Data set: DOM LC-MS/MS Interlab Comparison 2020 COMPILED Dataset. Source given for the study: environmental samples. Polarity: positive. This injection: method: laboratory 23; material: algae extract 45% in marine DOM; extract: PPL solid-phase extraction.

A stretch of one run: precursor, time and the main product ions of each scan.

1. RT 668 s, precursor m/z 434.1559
235.2070|6;267.2335|6;299.2598|5;385.1515|7;401.1617|5;402.2695|100;403.1775|5;403.2729|22;417.1932|6;419.1724|6

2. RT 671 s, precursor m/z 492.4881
164.1196|39;246.1788|16;284.2965|15;302.3072|100;303.3105|17;316.3230|43;344.3180|15;456.3346|26;474.3454|39;477.2148|14

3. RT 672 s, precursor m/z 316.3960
158.1617|94;164.1196|58;223.0978|31;243.1242|34;249.1500|100;251.0929|30;251.1293|33;257.1398|29;284.2965|33;303.3107|35

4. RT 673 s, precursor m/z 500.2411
317.3262|97;449.1832|100;451.1624|77;451.1988|82;453.1781|97;465.2145|84;467.1938|97;481.2096|83;483.1888|92;483.3554|96

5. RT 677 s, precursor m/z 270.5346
177.0921|69;177.1285|52;179.0713|63;181.0870|59;183.1026|100;191.1078|57;195.1027|58;209.0820|57;209.1185|52;219.1029|54

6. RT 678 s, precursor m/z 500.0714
270.3171|100;449.1831|53;451.1624|46;451.1988|50;453.1780|54;465.2145|47;467.1938|53;481.2095|52;483.1888|47;483.2252|45

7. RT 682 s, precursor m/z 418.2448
255.1483|100;339.1458|28;341.1614|24;367.1409|38;367.1772|26;369.1566|51;388.2538|49;389.1617|24;399.1673|26;403.1775|29

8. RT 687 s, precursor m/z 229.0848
151.1127|43;161.0971|26;169.0869|17;169.1233|27;179.1077|37;192.1395|9;197.1184|35;198.1218|6;215.1291|100;216.1324|10

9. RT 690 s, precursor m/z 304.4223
165.0920|17;179.1077|18;189.1133|14;192.1394|86;193.0871|38;211.0977|55;225.1135|100;229.1448|53;245.1186|12;257.1398|29

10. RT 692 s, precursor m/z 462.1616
263.2386|5;295.2650|5;411.1674|10;413.1830|6;425.1833|10;430.3011|100;431.3046|25;443.1939|7;447.2042|8;453.2149|7

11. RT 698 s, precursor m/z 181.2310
149.1743|5;153.1283|5;163.1127|100;164.1161|16

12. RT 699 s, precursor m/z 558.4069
163.1127|92;164.1161|18;175.1339|22;182.1268|19;233.1761|22;291.2184|20;509.2046|22;541.3976|100;542.4010|30;556.3046|19
